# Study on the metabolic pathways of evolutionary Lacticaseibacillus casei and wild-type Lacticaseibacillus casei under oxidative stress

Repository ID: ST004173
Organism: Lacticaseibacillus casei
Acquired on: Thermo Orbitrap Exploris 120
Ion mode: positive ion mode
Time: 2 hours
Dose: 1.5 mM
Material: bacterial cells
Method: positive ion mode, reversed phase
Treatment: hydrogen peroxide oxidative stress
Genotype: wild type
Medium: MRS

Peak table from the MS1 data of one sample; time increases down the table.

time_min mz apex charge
6.53 424.3632 6.5e6 1
6.53 385.2924 3.4e6 1
6.53 747.4713 2.6e6 -
6.53 341.2662 2.3e6 -
6.53 336.3108 2.1e6 -
6.53 380.3370 4.8e6 1
6.53 363.3104 2.9e6 1
6.53 319.2842 2.0e6 -
6.54 760.5851 4.0e6 -
6.54 679.5483 2.9e6 1
6.54 700.9677 2.4e6 2
6.55 73.7174 2.9e6 -
6.56 665.4606 8.0e6 -
6.56 716.6399 2.2e6 -
6.56 352.3209 3.0e6 1
6.58 694.5675 8.6e6 -
6.58 818.6714 2.2e6 1
6.58 798.5936 1.9e6 1
6.59 75.6092 2.8e6 -
6.59 936.6097 2.7e6 1
6.59 642.4432 2.1e6 2
6.59 761.5886 2.0e6 -
6.61 939.5889 2.2e6 -
6.61 414.3810 5.8e6 -
6.61 73.7173 2.8e6 -
6.61 959.1256 1.9e6 -
6.62 864.5704 1.9e6 -
6.62 908.5956 1.9e6 1
6.63 620.4294 3.9e6 1
6.63 895.5625 3.4e6 1
6.63 937.1121 3.0e6 -
6.63 917.0739 3.0e6 1
6.63 622.9069 2.1e6 2
6.63 961.6034 2.1e6 -
6.64 754.5675 2.5e6 1
6.64 939.0870 2.2e6 -
6.64 958.6244 2.0e6 1
6.64 620.9308 2.3e6 2
6.65 917.5768 3.3e6 -
6.65 914.5966 3.5e6 2
6.66 688.6087 1.1e7 -
6.66 90.5069 9.8e6 -
6.66 892.5839 5.1e6 2
6.66 895.0609 3.8e6 -
6.66 380.3157 3.8e6 1
6.66 615.4975 1.9e6 -
6.66 73.0648 4.0e6 -
6.66 601.3954 2.2e6 -
6.67 851.0348 4.8e6 2
6.68 849.0596 5.8e6 2
6.68 598.4161 5.4e6 2
6.68 870.5702 5.1e6 2
6.68 600.8937 3.1e6 -
6.68 783.5225 2.3e6 -
6.68 614.4839 2.5e6 -
6.69 873.0481 4.4e6 1
6.69 826.5440 6.2e6 2
6.69 805.5346 2.8e6 -
6.70 473.3178 8.3e6 1
6.70 848.5574 6.5e6 -
6.70 518.3758 4.3e6 1
6.70 578.8806 4.2e6 2
6.70 73.7173 2.6e6 -
6.70 490.3441 2.4e6 -
6.70 868.6001 2.2e6 -
6.70 896.0649 1.9e6 -
6.70 576.4024 6.0e6 2
6.70 829.0219 4.8e6 2
6.70 807.0088 4.7e6 2
6.71 783.0202 5.1e6 -
6.71 873.5507 4.8e6 1
6.72 830.0256 2.2e6 -
6.72 805.0333 5.4e6 -
6.72 784.9958 4.3e6 -
6.72 808.0125 2.1e6 -
6.73 824.5738 2.7e6 -
6.74 762.9830 3.7e6 2
6.74 557.3690 3.0e6 2
6.74 554.3899 6.4e6 2
6.74 804.5313 6.3e6 -
6.74 782.5180 5.7e6 -
6.74 785.4986 4.7e6 1
6.74 761.0073 4.6e6 2
6.74 300.2896 4.1e6 1
6.74 780.5473 3.4e6 1
6.75 682.6340 2.8e6 -
6.75 556.8676 4.5e6 1
6.76 785.9993 2.0e6 -
6.76 741.4733 3.7e6 1
6.77 570.4578 2.5e6 -
6.77 736.5168 2.4e6 1
6.78 740.9699 3.1e6 -
6.78 535.3553 2.5e6 -
6.78 719.4585 2.0e6 -
6.78 526.4314 3.0e6 1
6.78 697.4474 2.1e6 1
6.79 684.4531 1.9e6 2
6.79 482.4051 2.9e6 1
6.79 428.3160 2.8e6 1
6.79 692.4941 2.3e6 -
6.80 760.5055 5.3e6 -
6.80 662.4403 4.1e6 2
6.80 738.4922 4.0e6 2
6.80 600.4320 3.2e6 2
6.80 694.4659 2.2e6 2
6.80 443.3342 2.0e6 -
6.81 617.5139 1.0e7 1
6.81 313.2737 5.4e6 -
6.81 337.2736 3.3e6 1
6.81 540.5350 3.2e6 -
6.81 601.5189 3.2e6 -
6.81 716.4791 3.1e6 2
6.81 331.2842 2.8e6 -
6.81 73.7174 2.8e6 -
6.81 438.3788 2.5e6 1
6.81 664.9177 2.4e6 2
6.81 394.3526 1.9e6 -
6.81 640.4269 6.4e6 2
6.81 642.9047 4.5e6 2
6.81 696.9438 2.0e6 1
6.82 718.9567 2.4e6 -
6.83 618.4138 9.8e6 2
6.84 110.0200 7.1e6 -
6.84 620.8914 6.2e6 2
6.84 532.3764 4.8e6 -
6.85 394.3315 7.7e6 1
6.85 601.3558 2.1e6 2
6.85 587.8868 1.9e6 2
6.86 598.8781 1.0e7 2
6.86 88.0757 7.5e6 -
6.86 578.4185 3.7e6 2
6.86 580.8964 2.1e6 1
6.87 512.8414 4.0e6 -
6.87 510.3636 3.2e6 1
6.87 576.8648 1.3e7 2
6.87 642.4433 2.8e6 2
6.87 565.8738 2.6e6 1
6.87 579.3428 3.0e6 2
6.88 963.6231 4.2e6 1
6.88 543.8608 3.5e6 2
6.89 554.8518 1.5e7 2
6.89 557.3297 3.6e6 2
6.89 464.3581 6.2e6 1
6.89 469.3134 4.6e6 1
6.89 556.4054 4.1e6 2
6.89 558.8833 2.7e6 -
6.90 620.4295 4.2e6 2
6.90 530.3611 1.3e7 2
6.90 89.5067 4.8e6 -
6.90 622.9071 2.3e6 -
6.90 513.3412 2.2e6 -
6.91 532.8388 1.3e7 2
6.91 535.3166 4.1e6 2
6.91 521.8477 2.8e6 2
6.91 559.3834 2.1e6 2
6.91 600.8936 3.5e6 2
6.91 706.4962 3.2e6 -
6.92 598.4162 6.5e6 2
6.92 510.8257 6.9e6 2
6.92 998.6623 5.5e6 1
6.92 513.3035 2.4e6 2
6.93 576.4027 7.6e6 2
6.93 508.3480 4.4e6 2
6.93 73.7173 2.8e6 -
6.93 499.8348 2.4e6 2
6.93 534.8934 2.3e6 -
6.93 578.8806 5.3e6 2
6.94 763.5180 4.9e6 1
6.94 982.6683 2.6e6 1
6.94 618.4872 2.6e6 1
6.94 590.4568 1.3e7 1
6.94 682.4870 6.9e6 -
6.94 689.6121 5.4e6 1
6.94 656.6188 3.2e6 -
6.94 78.7238 2.9e6 -
6.94 75.6092 2.6e6 -
6.94 695.5702 2.3e6 1
6.94 618.4515 1.9e6 -
6.95 536.8700 2.6e6 2
6.95 556.8675 7.5e6 2
6.95 545.8763 3.0e6 2
6.95 602.4565 2.1e6 -
6.95 877.5774 1.9e6 1
6.96 723.4862 3.9e6 1
6.96 534.3924 3.7e6 1
6.96 893.5836 2.0e6 -
6.96 554.3898 1.2e7 2
6.96 938.6433 3.6e6 1
6.97 532.3767 1.5e7 2
6.97 894.6177 4.6e6 1
6.97 523.8633 4.0e6 2
6.97 512.3794 2.9e6 2
6.97 844.6870 2.8e6 -
6.97 849.5584 2.7e6 -
6.98 534.8545 9.8e6 2
6.98 537.3332 2.4e6 2
6.98 514.8571 3.1e6 2
6.99 510.3636 7.1e6 1
7.00 512.8414 7.8e6 2
7.00 850.5915 4.2e6 1
7.00 501.8503 3.4e6 2
7.00 515.3192 2.7e6 2
7.01 510.8653 4.4e6 1
7.01 302.1966 3.9e6 1
7.01 246.1339 3.2e6 -
7.01 806.5654 3.6e6 1
7.01 628.4412 2.4e6 -
7.02 963.6232 1.1e7 1
7.02 479.8373 2.5e6 1
7.02 762.5346 1.9e6 -
7.02 734.5052 9.8e6 1
7.02 493.3062 3.4e6 2
7.03 490.8282 7.2e6 2
7.03 482.3147 1.9e6 2
7.03 690.4790 4.4e6 1
7.04 695.4344 8.3e6 1
7.04 897.6154 1.9e6 -
7.04 270.2790 6.4e6 1
7.04 962.6988 5.8e6 -
7.04 967.6543 2.8e6 1
7.04 760.5212 2.4e6 -
7.04 942.6741 2.3e6 1
7.05 651.4084 3.6e6 1
7.05 545.3448 4.6e6 1
7.05 540.3894 3.3e6 -
7.05 496.3633 2.9e6 -
7.05 471.2927 2.3e6 2
7.06 501.3187 4.6e6 -
7.06 963.7018 3.0e6 1
7.06 492.8438 2.6e6 -
7.06 96.7354 2.1e6 -
7.06 853.5884 2.7e6 1
7.07 898.6490 3.2e6 1
7.07 716.4920 2.6e6 1
7.08 91.8436 2.2e6 -
7.08 336.2896 4.2e6 1
7.08 144.9821 4.4e6 -
7.08 854.6230 3.7e6 1
7.08 518.4050 3.2e6 1
7.09 809.5622 3.3e6 1
7.09 146.9803 1.9e6 -
7.09 918.6721 8.3e6 1
7.09 923.6278 4.4e6 -
7.09 672.4684 4.3e6 1
7.09 474.3790 2.5e6 1
7.09 677.4239 2.1e6 1
7.10 86.9517 2.2e6 -
7.11 810.5976 4.1e6 1
7.11 765.5351 3.7e6 1
7.12 628.4419 6.9e6 1
7.12 633.3973 4.9e6 1
7.12 86.9518 2.9e6 -
7.12 82.0598 2.3e6 -
7.13 924.6278 2.8e6 -
7.13 879.6015 5.8e6 -
7.13 721.5096 3.5e6 1
7.13 766.5715 3.5e6 1
7.14 539.8469 2.2e6 2
7.14 584.4156 8.6e6 1
7.15 874.6459 1.1e7 1
7.15 589.3710 9.3e6 1
7.15 540.3894 1.0e7 1
7.16 722.5444 2.4e6 1
7.16 496.3633 8.6e6 1
7.16 880.6020 4.3e6 1
7.16 452.3371 3.9e6 1
7.16 77.1681 1.9e6 -
7.16 457.2925 7.8e6 1
7.16 536.1655 3.6e6 -
7.16 677.4830 2.8e6 1
7.17 101.0709 1.2e7 1
7.17 87.0553 3.0e6 -
7.17 399.3991 1.9e6 -
7.17 124.0869 8.8e6 -
7.18 691.5484 2.1e6 -
7.18 217.1045 2.2e6 -
7.18 633.4558 2.2e6 1
7.21 686.4391 1.3e7 1
7.21 611.4129 1.3e7 1
7.21 830.6203 1.2e7 1
7.21 835.5756 6.6e6 1
7.21 75.6092 2.8e6 -
7.21 726.4627 3.5e6 1
7.22 567.3869 9.7e6 1
7.22 562.4313 8.7e6 1
7.22 74.0965 6.3e6 -
7.22 586.4392 4.2e6 -
7.22 247.1665 3.7e6 -
7.22 599.5034 3.2e6 1
7.22 73.7174 2.8e6 -
7.22 885.5536 2.2e6 1
7.23 518.4052 5.1e6 1
7.24 523.3608 8.3e6 1
7.24 479.3345 6.7e6 1
7.24 792.5502 5.2e6 -
7.24 474.3792 3.9e6 1
7.24 435.3082 3.7e6 1
7.24 841.5277 2.6e6 1
7.24 797.5017 2.6e6 1
7.24 791.5497 6.0e6 -
7.24 787.5985 5.0e6 1
7.24 633.3972 1.9e6 1
7.25 628.4419 2.6e6 1
7.25 793.5524 1.9e6 1
7.26 786.5952 1.1e7 -
7.26 224.1281 6.3e6 -
7.26 118.0862 1.4e7 -
7.26 358.2592 2.5e6 1
7.26 473.3989 2.2e6 1
7.26 335.2433 1.9e6 1
7.27 589.3712 3.0e6 -
7.27 317.2327 3.7e6 1
7.27 584.4157 2.7e6 1
7.27 753.4756 2.0e6 1
7.28 545.3452 5.4e6 1
7.29 501.3190 5.4e6 1
7.29 540.3898 3.7e6 1
7.29 748.5232 2.7e6 1
7.29 496.3636 3.5e6 1
7.29 643.9125 2.6e6 2
7.29 641.4353 2.4e6 2
7.30 457.2928 2.8e6 1
7.30 884.6313 2.3e6 1
7.30 132.0350 1.9e6 -
7.30 742.5688 5.1e6 1
7.30 747.5239 2.6e6 -
7.31 621.8994 3.0e6 2
7.32 112.5198 1.2e7 -
7.32 619.4221 3.5e6 2
7.32 223.9883 7.0e6 -
7.32 599.8863 3.0e6 2
7.32 827.5527 1.9e6 2
7.33 597.4088 3.6e6 2
7.33 442.2434 2.6e6 2
7.33 830.0306 2.0e6 2
7.33 92.0041 1.9e6 -
7.33 402.7163 1.9e6 -
7.33 89.0083 7.1e6 -
7.33 337.2205 6.4e6 2
7.33 421.7302 4.9e6 2
7.33 805.5397 2.1e6 2
7.34 94.0451 1.3e7 -
7.34 401.2170 9.7e6 2
7.34 357.7339 3.7e6 2
7.34 325.9375 2.5e6 -
7.34 286.9063 6.4e6 1
7.34 402.2150 4.6e6 1
7.34 338.2294 3.5e6 2
7.34 358.7428 3.1e6 2
7.34 364.2548 2.7e6 2
7.34 95.0438 2.5e6 -
7.34 345.7339 2.0e6 2
7.35 114.0165 1.4e7 -
7.35 91.0086 1.4e7 -
7.35 73.5318 8.8e6 -
7.35 133.0331 4.2e6 -
7.35 384.7681 3.7e6 2
7.35 132.0321 2.4e6 -
7.35 379.2558 2.3e6 2
7.35 181.0145 2.2e6 -
7.35 338.2176 2.1e6 -
7.35 359.7390 1.9e6 -
7.35 140.9957 1.1e7 1
7.35 122.5471 1.0e7 -
7.35 156.9906 7.8e6 -
7.35 188.9785 7.7e6 -
7.35 100.0111 7.0e6 -
7.35 133.5300 5.4e6 -
7.35 92.0048 3.6e6 -
7.35 119.5280 3.5e6 -
7.35 211.0105 2.4e6 -
7.35 144.9568 2.1e6 -
7.35 120.0255 2.1e6 -
7.35 293.8850 1.9e6 -
7.36 143.9590 1.3e7 1
7.36 185.9833 1.2e7 1
7.36 132.0351 9.9e6 -
7.36 226.0121 8.0e6 -
7.36 92.0064 6.6e6 -
7.36 332.9162 5.1e6 -
7.36 113.5184 5.0e6 -
7.36 174.9567 4.8e6 -
7.36 184.0016 4.3e6 -
7.36 228.0075 3.4e6 -
7.36 334.9117 3.3e6 -
7.36 101.5087 3.2e6 -
7.36 82.5371 3.2e6 -
7.36 208.0151 3.1e6 -
7.36 291.8896 2.7e6 -
7.36 115.9641 2.6e6 -
7.36 143.9809 2.4e6 -
7.36 100.0139 4.5e6 -
7.36 181.9882 4.4e6 -
7.36 158.9861 3.6e6 -
7.36 93.5033 3.4e6 -
7.36 157.9885 2.8e6 -
7.36 140.9617 2.6e6 -
7.36 190.9783 2.3e6 -
7.37 70.9914 4.4e6 -
7.37 78.9989 3.0e6 -
